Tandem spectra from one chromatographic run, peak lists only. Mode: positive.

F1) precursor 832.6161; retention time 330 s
184.0717 : 34; 550.3477 : 7; 563.3545 : 6; 636.4107 : 6; 647.4501 : 21; 687.4841 : 29; 730.5305 : 7; 731.5399 : 22; 774.5576 : 100; 786.5668 : 7

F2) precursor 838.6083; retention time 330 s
184.0722 : 10; 694.4514 : 3; 753.5225 : 24; 780.5495 : 100; 838.6038 : 28

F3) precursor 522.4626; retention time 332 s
59.0620 : 4; 88.1141 : 26; 100.1119 : 19; 102.1331 : 5; 132.1399 : 46; 184.0672 : 20; 430.3728 : 41; 504.4876 : 15; 505.4312 : 4; 522.4679 : 100

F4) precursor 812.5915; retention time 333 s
184.0738 : 16; 502.3064 : 4; 569.4504 : 3; 601.5248 : 4; 627.5253 : 7; 627.5554 : 3; 693.4572 : 3; 752.5255 : 22; 754.5342 : 100; 794.5867 : 3

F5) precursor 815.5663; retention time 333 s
184.0725 : 73; 219.1749 : 100; 233.1895 : 18; 599.4984 : 33; 626.5218 : 76; 626.5440 : 17; 730.5226 : 21; 752.5215 : 42; 757.5552 : 21; 798.5753 : 22

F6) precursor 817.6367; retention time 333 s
184.0742 : 10; 219.1738 : 3; 730.5367 : 100; 800.5250 : 2

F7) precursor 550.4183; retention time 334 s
100.1174 : 3; 204.9798 : 2; 378.4136 : 18; 396.4209 : 11; 476.3820 : 4; 490.2503 : 5; 507.3888 : 3; 532.3992 : 2; 532.4182 : 6; 550.4202 : 100

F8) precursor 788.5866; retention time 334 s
184.0734 : 16; 730.5355 : 100; 788.5938 : 47

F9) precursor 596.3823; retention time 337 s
327.0745 : 3; 383.1346 : 7; 439.2028 : 31; 495.2635 : 26; 551.3268 : 50; 579.4780 : 2; 596.3847 : 100

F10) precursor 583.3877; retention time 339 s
203.1397 : 2; 219.1747 : 100; 454.2419 : 2; 583.3834 : 72

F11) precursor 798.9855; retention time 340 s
149.0231 : 28; 167.0376 : 15; 184.0733 : 100; 279.1554 : 14; 391.2825 : 93; 680.4205 : 14; 740.4395 : 15; 778.5407 : 35; 779.5496 : 24; 795.4935 : 16

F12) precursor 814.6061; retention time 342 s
184.0735 : 11; 756.5526 : 100; 814.6046 : 23

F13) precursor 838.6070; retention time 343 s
184.0738 : 10; 780.5527 : 100; 838.6061 : 22

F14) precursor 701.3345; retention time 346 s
124.9986 : 5; 184.0742 : 100; 414.3226 : 7; 683.4729 : 6; 683.5577 : 6; 684.5212 : 6

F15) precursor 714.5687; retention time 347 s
184.0746 : 35; 520.5093 : 2; 542.4899 : 19; 573.4907 : 8; 666.4804 : 41; 667.4838 : 3; 703.5738 : 100; 704.5772 : 11

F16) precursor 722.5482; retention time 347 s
184.0740 : 2; 280.2657 : 1; 462.7953 : 2; 502.4991 : 7; 520.5093 : 7; 682.4504 : 3; 693.0121 : 7; 693.5114 : 1; 720.2390 : 1; 722.5485 : 100

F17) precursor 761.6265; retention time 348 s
184.0747 : 24; 703.5750 : 100; 761.6225 : 18

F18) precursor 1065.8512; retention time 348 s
184.0738 : 14; 542.4939 : 2; 666.4860 : 10; 703.5731 : 100; 704.5814 : 9; 725.5540 : 60; 726.5590 : 6; 1065.8441 : 36

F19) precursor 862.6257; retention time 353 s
264.2690 : 11; 502.4999 : 8; 520.5071 : 41; 538.5178 : 8; 682.5630 : 3; 780.5305 : 2; 804.5457 : 7; 844.6071 : 60; 845.5546 : 2; 862.6171 : 100

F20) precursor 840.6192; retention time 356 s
184.0739 : 12; 782.5698 : 100; 840.6172 : 27

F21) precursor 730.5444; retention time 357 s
86.0979 : 4; 125.0004 : 9; 184.0731 : 100; 185.0755 : 45; 712.5815 : 19; 728.2626 : 9

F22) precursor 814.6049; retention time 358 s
184.0735 : 27; 341.3052 : 4; 342.3076 : 4; 603.5320 : 4; 627.5356 : 13; 628.5380 : 16; 629.5402 : 100; 673.5153 : 10; 754.5312 : 4; 756.5515 : 74

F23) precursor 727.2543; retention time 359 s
146.9817 : 3; 522.5260 : 4; 544.5047 : 45; 668.4985 : 100

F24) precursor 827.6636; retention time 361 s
184.0738 : 45; 219.1773 : 7; 437.3448 : 9; 550.3314 : 6; 644.5352 : 6; 645.4781 : 6; 769.4758 : 5; 782.5621 : 5; 806.5685 : 23; 827.6547 : 100

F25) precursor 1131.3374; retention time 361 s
705.5871 : 66; 727.5729 : 100; 728.5431 : 74; 728.5942 : 48; 729.5786 : 86; 729.6080 : 48; 732.5312 : 38; 751.5891 : 39; 829.5547 : 31; 1131.3372 : 48

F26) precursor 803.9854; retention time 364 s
125.0000 : 3; 184.0733 : 100; 185.0762 : 14; 186.0797 : 2; 621.4802 : 7; 621.5030 : 3; 745.4839 : 14; 782.5695 : 76; 783.5735 : 95; 784.5768 : 38

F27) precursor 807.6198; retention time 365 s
86.0982 : 4; 125.0002 : 9; 184.0728 : 100; 185.0754 : 42; 804.9938 : 17

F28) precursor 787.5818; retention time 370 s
184.0738 : 11; 185.0764 : 3; 186.0773 : 4; 187.0818 : 1; 646.4879 : 1; 758.5662 : 15; 759.5687 : 2; 782.5703 : 13; 783.5645 : 1; 787.5836 : 100

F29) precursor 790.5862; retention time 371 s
184.0729 : 100; 478.3320 : 6; 479.3303 : 6; 503.3152 : 4; 526.3336 : 6; 605.5363 : 5; 649.5198 : 36; 758.5625 : 7; 758.5880 : 4; 782.5637 : 85

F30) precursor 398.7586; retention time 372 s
163.0124 : 2; 239.2389 : 2; 295.1951 : 9; 319.1959 : 100; 398.7593 : 25

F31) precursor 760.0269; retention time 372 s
86.0982 : 3; 125.0004 : 7; 184.0729 : 100; 185.0761 : 28; 757.1474 : 3

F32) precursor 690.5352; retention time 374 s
184.0733 : 21; 549.4885 : 22; 575.4943 : 2; 688.3383 : 1; 690.5389 : 100

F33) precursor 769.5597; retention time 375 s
184.0736 : 31; 185.0765 : 3; 575.5014 : 3; 580.5399 : 2; 597.4830 : 9; 600.5044 : 4; 721.4786 : 15; 758.5680 : 100; 759.5717 : 10; 761.5798 : 2

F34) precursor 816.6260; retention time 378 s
184.0732 : 31; 758.5668 : 100; 784.5810 : 3; 808.5851 : 9

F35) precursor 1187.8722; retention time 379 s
184.0732 : 7; 747.4873 : 6; 748.4931 : 3; 784.5825 : 78; 785.5851 : 39; 786.5899 : 4; 806.5670 : 100; 807.5668 : 55; 808.5793 : 11; 1187.8567 : 63

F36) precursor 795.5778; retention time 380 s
184.0724 : 16; 623.5027 : 11; 747.4968 : 15; 784.5841 : 100; 785.5845 : 12; 786.5979 : 3; 790.5726 : 3; 795.5760 : 41

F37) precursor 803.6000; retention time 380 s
184.0724 : 39; 478.3368 : 16; 502.3270 : 28; 504.3407 : 34; 528.3469 : 27; 575.5016 : 88; 601.5325 : 14; 662.4292 : 18; 716.5238 : 100; 784.5789 : 28

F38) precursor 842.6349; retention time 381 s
184.0725 : 11; 784.5834 : 100; 842.6345 : 26

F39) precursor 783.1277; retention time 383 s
125.0000 : 3; 184.0732 : 100; 185.0762 : 10; 758.5693 : 8; 759.5759 : 6; 780.5508 : 9; 781.5562 : 8

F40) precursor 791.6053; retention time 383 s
184.0726 : 62; 185.0754 : 8; 551.3325 : 2; 605.5479 : 10; 606.5520 : 100; 650.5187 : 19; 782.5687 : 3; 784.5866 : 3

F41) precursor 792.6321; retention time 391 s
125.0001 : 4; 184.0729 : 100; 506.3586 : 3; 526.3284 : 7; 552.3449 : 3; 607.5558 : 2; 651.5320 : 12; 734.5673 : 67; 790.0568 : 8

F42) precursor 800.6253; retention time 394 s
184.0735 : 70; 185.0768 : 16; 186.0779 : 5; 741.4662 : 9; 742.5729 : 100; 760.5764 : 4; 768.5943 : 13; 772.5739 : 4; 790.5638 : 7; 790.5953 : 3

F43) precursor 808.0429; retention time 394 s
125.0013 : 2; 184.0737 : 100; 185.0761 : 2; 624.4985 : 5; 724.4996 : 3; 734.5729 : 4; 748.4873 : 4; 760.5913 : 3; 782.5667 : 9; 783.5747 : 6

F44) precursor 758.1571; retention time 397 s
125.0003 : 2; 184.0735 : 100; 185.0764 : 7; 740.6121 : 2

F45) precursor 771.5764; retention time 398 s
184.0735 : 85; 185.0766 : 12; 504.3433 : 2; 577.5165 : 3; 599.4997 : 9; 723.4930 : 14; 760.5842 : 100; 761.5858 : 8; 763.5904 : 2; 769.1484 : 3

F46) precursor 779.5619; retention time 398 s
478.3276 : 9; 504.3445 : 12; 577.5176 : 4; 596.5334 : 2; 638.4249 : 2; 651.4289 : 4; 720.5292 : 3; 739.4536 : 2; 760.5821 : 3; 779.5565 : 100

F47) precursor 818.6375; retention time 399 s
184.0735 : 27; 760.5838 : 100

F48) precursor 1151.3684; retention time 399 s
184.0727 : 6; 599.4992 : 4; 723.4905 : 8; 760.5841 : 80; 761.5886 : 11; 782.5662 : 100; 783.5697 : 11; 1151.3616 : 33

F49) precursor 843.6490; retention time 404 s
184.0730 : 25; 658.5726 : 4; 660.5386 : 4; 756.5833 : 5; 760.5832 : 100; 784.5297 : 17; 785.5826 : 16; 785.6107 : 5; 834.5909 : 7; 835.5986 : 10

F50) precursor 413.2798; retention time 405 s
80.9787 : 6; 171.0104 : 8; 301.1464 : 8; 319.1959 : 53; 320.1957 : 33; 320.2116 : 30; 321.2112 : 100; 322.2120 : 64; 347.2265 : 75; 348.2315 : 31

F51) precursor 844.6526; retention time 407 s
184.0739 : 12; 786.6011 : 100; 844.6450 : 29

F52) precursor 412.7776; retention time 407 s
86.1010 : 3; 319.1936 : 100; 321.2128 : 9; 323.2222 : 16; 347.2346 : 3; 395.3839 : 3; 412.7762 : 44

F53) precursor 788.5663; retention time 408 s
86.0988 : 3; 125.0008 : 8; 184.0734 : 100; 185.0763 : 54; 186.0782 : 30; 525.3740 : 2; 526.3755 : 3; 786.0887 : 12

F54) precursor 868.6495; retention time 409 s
184.0730 : 10; 810.5987 : 100

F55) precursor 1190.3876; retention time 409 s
184.0739 : 5; 625.5182 : 2; 749.5107 : 6; 786.6003 : 70; 787.6019 : 9; 808.5822 : 100; 809.5838 : 12; 1190.3844 : 30

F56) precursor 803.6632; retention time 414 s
184.0736 : 27; 185.0791 : 2; 413.2656 : 3; 720.5923 : 2; 743.5850 : 2; 744.5925 : 7; 745.5930 : 77; 785.6504 : 2; 803.6586 : 100

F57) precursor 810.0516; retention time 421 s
124.9998 : 2; 184.0724 : 100; 604.5406 : 3; 626.5243 : 6; 749.4980 : 2; 750.5121 : 7; 760.5716 : 2; 784.5905 : 3; 785.5846 : 5; 786.5972 : 6

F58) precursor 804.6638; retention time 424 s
184.0740 : 15; 621.4902 : 2; 663.5740 : 3; 745.4819 : 3; 746.6031 : 100; 762.6056 : 2; 784.5809 : 2; 786.5811 : 3

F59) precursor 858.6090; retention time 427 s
184.0747 : 11; 630.5527 : 2; 675.5306 : 5; 759.5682 : 1; 759.6405 : 2; 771.6038 : 12; 798.5365 : 1; 799.5211 : 8; 800.6140 : 61; 858.5981 : 100

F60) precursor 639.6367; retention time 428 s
88.1135 : 24; 264.2662 : 10; 504.5206 : 3; 522.5237 : 2; 534.5217 : 27; 540.5303 : 6; 552.5340 : 12; 622.3158 : 4; 622.4151 : 3; 639.6323 : 100

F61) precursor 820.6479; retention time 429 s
184.0738 : 24; 761.5375 : 5; 762.6008 : 100

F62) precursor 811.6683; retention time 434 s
86.0976 : 2; 124.9995 : 4; 184.0719 : 47; 184.8563 : 3; 184.9607 : 2; 185.0645 : 2; 185.1666 : 2; 793.6545 : 14; 809.0759 : 6; 811.6626 : 100

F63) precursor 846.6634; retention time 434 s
184.0729 : 15; 788.6129 : 100

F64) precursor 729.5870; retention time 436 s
307.2996 : 6; 308.3051 : 5; 337.2754 : 96; 338.2783 : 100; 392.2942 : 54; 393.2977 : 55; 460.2859 : 6; 461.2856 : 7; 588.5441 : 55; 711.5505 : 7

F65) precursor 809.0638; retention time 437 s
184.0734 : 31; 624.5728 : 23; 625.5706 : 87; 627.5257 : 13; 748.5630 : 46; 749.5639 : 100; 750.5673 : 18; 751.5322 : 23; 783.6353 : 35; 784.6094 : 68

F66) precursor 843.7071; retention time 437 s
184.0732 : 24; 463.3271 : 3; 663.6085 : 8; 680.6156 : 4; 681.6190 : 16; 756.5829 : 3; 783.6343 : 4; 784.5309 : 4; 785.6509 : 100; 787.5995 : 18

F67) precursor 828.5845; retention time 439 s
184.0736 : 100; 185.0762 : 14; 385.2726 : 25; 444.3250 : 15; 645.4889 : 13; 687.5627 : 9; 768.5154 : 26; 769.4921 : 36; 770.6066 : 81; 792.5107 : 10

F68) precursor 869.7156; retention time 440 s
184.0732 : 17; 811.6667 : 100; 813.6187 : 13

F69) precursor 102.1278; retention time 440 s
57.0734 : 1; 58.0680 : 7; 60.0482 : 45; 60.0845 : 32; 72.0838 : 1; 74.0995 : 4; 102.1296 : 100

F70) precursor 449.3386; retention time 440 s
59.0632 : 77; 162.9463 : 3; 250.2556 : 2; 350.3438 : 15; 419.3056 : 10; 449.3381 : 100

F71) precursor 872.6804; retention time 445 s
184.0735 : 12; 814.6318 : 100

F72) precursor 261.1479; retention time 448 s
98.9771 : 100; 99.9795 : 37; 139.9996 : 19; 141.0044 : 41; 159.0328 : 34; 160.0341 : 22; 200.0583 : 19; 201.0636 : 30; 201.0943 : 18; 220.0910 : 18

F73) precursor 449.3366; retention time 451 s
59.0633 : 63; 162.9466 : 6; 222.0192 : 3; 262.2545 : 7; 350.3426 : 15; 410.3093 : 17; 419.3126 : 75; 419.8149 : 8; 420.3113 : 2; 449.3365 : 100

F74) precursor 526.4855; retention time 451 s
100.1125 : 38; 327.1970 : 46; 341.1849 : 70; 429.3541 : 4; 430.3770 : 39; 431.4638 : 33; 467.2026 : 9; 509.4117 : 38; 509.4948 : 52; 526.4880 : 100

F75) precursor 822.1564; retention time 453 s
184.0746 : 4; 598.5883 : 3; 638.5817 : 84; 639.5884 : 49; 681.5756 : 4; 762.4299 : 3; 762.5782 : 100; 763.5809 : 99; 822.1494 : 18

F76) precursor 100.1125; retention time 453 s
53.0430 : 3; 55.0580 : 100; 83.0875 : 75; 100.1146 : 71

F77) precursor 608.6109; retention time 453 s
59.0634 : 32; 369.3541 : 46; 384.1403 : 29; 439.2112 : 41; 440.2050 : 35; 495.2653 : 47; 496.2580 : 39; 496.2768 : 79; 552.3219 : 100; 590.5703 : 24

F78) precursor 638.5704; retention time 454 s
223.0534 : 2; 338.2800 : 4; 339.2807 : 5; 340.2930 : 4; 509.1835 : 1; 565.2460 : 3; 603.5309 : 9; 621.3121 : 18; 621.5730 : 1; 638.5679 : 100

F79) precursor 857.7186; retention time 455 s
184.0730 : 16; 799.6660 : 100

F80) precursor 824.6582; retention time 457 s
184.0738 : 22; 652.5997 : 7; 776.5883 : 16; 813.6824 : 53; 814.6860 : 3; 824.6510 : 100

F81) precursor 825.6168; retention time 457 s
184.0735 : 94; 652.5980 : 11; 653.6022 : 19; 766.5523 : 38; 776.5972 : 13; 777.5917 : 23; 778.6028 : 12; 813.6811 : 55; 814.6849 : 100; 815.6888 : 49

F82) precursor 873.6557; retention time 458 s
184.0735 : 13; 185.0774 : 4; 814.6846 : 10; 815.6873 : 100; 835.6667 : 3; 843.6506 : 4; 873.6517 : 15

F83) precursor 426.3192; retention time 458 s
86.0995 : 1; 162.9470 : 11; 184.0704 : 2; 222.0216 : 5; 264.2688 : 11; 285.1922 : 1; 307.2049 : 1; 404.3188 : 1; 417.3138 : 14; 426.3204 : 100

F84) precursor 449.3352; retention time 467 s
59.0630 : 68; 350.3419 : 18; 419.3362 : 9; 419.8007 : 1; 428.8262 : 4; 449.3389 : 100

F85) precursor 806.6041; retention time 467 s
184.0737 : 2; 361.2721 : 10; 387.2890 : 11; 420.3245 : 4; 446.3404 : 8; 484.2874 : 1; 510.2933 : 1; 665.5854 : 8; 788.6171 : 1; 806.6013 : 100

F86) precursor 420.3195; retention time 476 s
162.9454 : 12; 264.2695 : 8; 268.9807 : 3; 325.0450 : 6; 329.1793 : 3; 337.1874 : 4; 392.3218 : 5; 403.2279 : 4; 411.3167 : 20; 420.3174 : 100

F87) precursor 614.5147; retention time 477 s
100.1134 : 4; 313.2735 : 12; 314.2766 : 22; 315.2819 : 14; 339.2888 : 11; 340.2934 : 21; 341.2963 : 16; 578.5185 : 3; 579.5263 : 100; 597.5353 : 9

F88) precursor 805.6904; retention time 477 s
143.1547 : 2; 184.0739 : 10; 185.0766 : 4; 186.0772 : 4; 413.2570 : 3; 414.2677 : 5; 415.2759 : 2; 747.6161 : 2; 762.5479 : 2; 805.6942 : 100

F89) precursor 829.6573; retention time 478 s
184.0729 : 100; 185.0767 : 14; 640.6016 : 12; 649.6231 : 6; 666.6310 : 6; 667.6388 : 9; 764.5872 : 21; 773.5251 : 50; 823.6618 : 53; 824.6650 : 8

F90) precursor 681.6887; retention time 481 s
59.0639 : 30; 60.0840 : 7; 88.1137 : 8; 339.2914 : 7; 496.2822 : 7; 552.3301 : 18; 576.5676 : 7; 582.5548 : 6; 608.4010 : 16; 664.4575 : 100

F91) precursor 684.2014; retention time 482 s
147.0659 : 1; 207.0331 : 3; 221.0830 : 4; 266.9980 : 2; 281.0521 : 3; 341.0183 : 15; 355.0722 : 9; 400.9843 : 2; 429.0852 : 23; 684.2018 : 100

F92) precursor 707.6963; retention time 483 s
59.0633 : 1; 88.1137 : 21; 262.2523 : 4; 280.2629 : 3; 584.5618 : 2; 602.5858 : 20; 620.5950 : 10; 630.6103 : 1; 631.6232 : 1; 707.6963 : 100

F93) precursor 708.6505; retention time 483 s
88.0771 : 9; 88.1133 : 46; 262.2506 : 3; 263.2556 : 2; 593.5027 : 2; 603.5873 : 14; 607.3937 : 4; 621.6021 : 4; 663.4525 : 7; 708.6444 : 100

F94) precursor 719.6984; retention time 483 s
262.2531 : 23; 280.2657 : 3; 321.2096 : 5; 572.5736 : 2; 584.5733 : 9; 602.5854 : 100; 620.5950 : 37; 628.6051 : 2; 659.4951 : 7; 719.7015 : 37

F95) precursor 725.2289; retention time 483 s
59.0651 : 4; 335.1219 : 8; 413.2637 : 4; 626.5842 : 3; 626.6106 : 29; 643.5244 : 100; 665.5117 : 10; 666.4918 : 23; 667.2460 : 6; 725.2209 : 3

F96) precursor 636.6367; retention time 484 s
59.0638 : 10; 264.2684 : 14; 282.2787 : 2; 337.2715 : 3; 339.2863 : 3; 537.5335 : 2; 600.6075 : 3; 601.5207 : 4; 618.6195 : 35; 636.6382 : 100

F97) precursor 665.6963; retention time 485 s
88.1133 : 18; 339.2896 : 21; 340.2936 : 21; 365.3055 : 21; 366.3090 : 27; 578.5859 : 13; 602.5851 : 23; 630.5510 : 100; 648.5621 : 29; 665.6888 : 58

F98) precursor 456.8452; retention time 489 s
162.9459 : 12; 184.0744 : 4; 264.2649 : 10; 418.3166 : 25; 418.8194 : 8; 426.8159 : 9; 427.3285 : 100; 427.8295 : 38; 436.3105 : 6; 456.8440 : 21

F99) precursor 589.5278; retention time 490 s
59.0629 : 23; 369.3608 : 3; 369.3726 : 1; 370.3555 : 14; 529.4960 : 2; 589.5271 : 100

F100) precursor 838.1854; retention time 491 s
654.6136 : 66; 655.6177 : 33; 778.6053 : 100; 779.6105 : 72; 838.1800 : 31

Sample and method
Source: Homo sapiens
Material: plasma
Treatment: rest
Method: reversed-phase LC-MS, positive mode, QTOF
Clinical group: scleroderma with PAH
Data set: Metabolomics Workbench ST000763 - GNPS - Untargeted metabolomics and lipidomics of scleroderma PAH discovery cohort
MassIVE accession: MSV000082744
